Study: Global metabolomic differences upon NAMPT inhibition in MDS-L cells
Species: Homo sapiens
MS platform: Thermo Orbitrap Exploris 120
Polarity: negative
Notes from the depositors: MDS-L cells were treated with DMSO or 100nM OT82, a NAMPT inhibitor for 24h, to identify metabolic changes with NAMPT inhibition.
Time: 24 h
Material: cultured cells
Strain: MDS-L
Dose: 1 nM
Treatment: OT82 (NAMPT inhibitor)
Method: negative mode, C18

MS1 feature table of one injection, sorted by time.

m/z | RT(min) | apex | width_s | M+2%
379.116 | 1.84 | 9.4e4 | 4 | -
213.077 | 1.84 | 8.6e4 | 7 | -
380.051 | 1.84 | 7.0e4 | 3 | -
437.158 | 1.84 | 6.6e4 | 4 | -
427.219 | 1.84 | 6.4e4 | 2 | -
297.098 | 1.84 | 5.9e4 | 4 | -
450.198 | 1.84 | 5.9e4 | 2 | -
351.122 | 1.84 | 4.9e4 | 5 | -
171.028 | 1.84 | 4.6e4 | 7 | -
399.239 | 1.84 | 3.6e4 | 6 | -
402.185 | 1.84 | 3.4e4 | 3 | -
301.096 | 1.85 | 4.1e5 | 6 | -
257.103 | 1.85 | 3.7e5 | 4 | -
387.202 | 1.85 | 3.0e5 | 3 | -
87.009 | 1.85 | 2.5e5 | 11 | -
287.087 | 1.85 | 1.6e5 | 5 | -
227.093 | 1.85 | 1.2e5 | 6 | -
353.137 | 1.85 | 1.2e5 | 2 | -
321.081 | 1.85 | 1.2e5 | 6 | -
394.976 | 1.85 | 8.5e4 | 1 | -
65.015 | 1.85 | 8.4e4 | 2 | -
303.181 | 1.85 | 8.0e4 | 5 | -
319.176 | 1.85 | 7.6e4 | 4 | -
347.135 | 1.85 | 6.8e4 | 8 | -
375.130 | 1.85 | 6.0e4 | 4 | -
223.101 | 1.85 | 5.8e4 | 4 | -
153.056 | 1.85 | 5.5e4 | 2 | -
111.045 | 1.85 | 5.3e4 | 8 | -
291.145 | 1.85 | 5.0e4 | 8 | -
313.202 | 1.85 | 4.7e4 | 6 | -
437.195 | 1.85 | 4.6e4 | 2 | -
111.020 | 1.85 | 4.5e4 | 3 | -
365.101 | 1.85 | 4.4e4 | 1 | -
317.161 | 1.85 | 4.0e5 | 3 | -
276.058 | 1.85 | 3.1e5 | 6 | -
297.135 | 1.85 | 2.4e5 | 7 | -
259.155 | 1.85 | 2.3e5 | 3 | -
255.160 | 1.85 | 1.8e5 | 3 | -
423.179 | 1.85 | 1.6e5 | 2 | -
303.109 | 1.85 | 1.3e5 | 5 | -
343.125 | 1.85 | 9.4e4 | 5 | -
293.080 | 1.85 | 8.6e4 | 3 | -
389.145 | 1.85 | 8.4e4 | 5 | -
82.954 | 1.85 | 7.8e4 | 11 | -
225.150 | 1.85 | 7.6e4 | 4 | -
482.261 | 1.86 | 3.7e5 | 2 | -
302.073 | 1.86 | 2.5e5 | 6 | -
403.234 | 1.86 | 1.6e5 | 2 | -
264.158 | 1.86 | 1.5e5 | 1 | -
278.153 | 1.86 | 1.5e5 | 2 | -
300.135 | 1.86 | 1.4e5 | 2 | -
315.137 | 1.86 | 1.1e5 | 1 | -
267.160 | 1.86 | 1.0e5 | 3 | -
265.142 | 1.86 | 9.9e4 | 2 | -
195.103 | 1.86 | 9.5e4 | 4 | -
302.132 | 1.86 | 8.8e4 | 2 | -
280.150 | 1.86 | 6.8e4 | 2 | -
409.163 | 1.86 | 5.9e4 | 4 | -
367.153 | 1.86 | 5.1e4 | 3 | -
316.148 | 1.86 | 4.5e4 | 2 | -
209.155 | 1.86 | 1.9e5 | 2 | -
324.179 | 1.86 | 1.6e5 | 1 | -
445.245 | 1.86 | 1.4e5 | 3 | -
315.109 | 1.86 | 1.4e5 | 5 | -
201.113 | 1.86 | 1.4e5 | 2 | -
327.164 | 1.86 | 1.3e5 | 2 | -
281.088 | 1.86 | 1.2e5 | 4 | -
146.025 | 1.86 | 1.1e5 | 5 | -
433.208 | 1.86 | 1.0e5 | 11 | -
225.077 | 1.86 | 8.6e4 | 7 | -
339.164 | 1.86 | 7.6e4 | 3 | -
222.067 | 1.86 | 7.3e4 | 5 | -
349.106 | 1.86 | 6.8e4 | 5 | -
333.111 | 1.86 | 6.7e4 | 4 | -
415.161 | 1.86 | 6.6e4 | 9 | -
163.076 | 1.86 | 6.5e4 | 3 | -
142.975 | 1.86 | 5.4e4 | 14 | -
295.155 | 1.86 | 4.9e4 | 2 | -
393.132 | 1.86 | 4.8e4 | 4 | -
282.083 | 1.86 | 4.6e4 | 2 | -
353.070 | 1.86 | 4.4e4 | 4 | -
209.004 | 1.86 | 4.4e4 | 3 | -
461.239 | 1.86 | 4.3e4 | 5 | -
191.056 | 1.86 | 4.3e4 | 3 | -
343.140 | 1.87 | 3.3e5 | 4 | -
339.003 | 1.87 | 3.1e5 | 5 | -
267.073 | 1.87 | 2.9e5 | 5 | -
357.155 | 1.87 | 1.9e5 | 9 | -
333.156 | 1.87 | 1.7e5 | 6 | -
329.197 | 1.87 | 1.3e5 | 2 | -
319.140 | 1.87 | 1.3e5 | 5 | -
255.124 | 1.87 | 1.2e5 | 6 | -
197.118 | 1.87 | 8.4e4 | 6 | -
294.083 | 1.87 | 8.2e4 | 5 | -
411.179 | 1.87 | 7.4e4 | 2 | -
493.230 | 1.87 | 6.8e4 | 2 | -
171.066 | 1.87 | 5.5e4 | 12 | -
355.018 | 1.87 | 5.2e4 | 3 | -
451.174 | 1.87 | 4.8e4 | 2 | -
129.019 | 1.87 | 4.6e4 | 10 | -
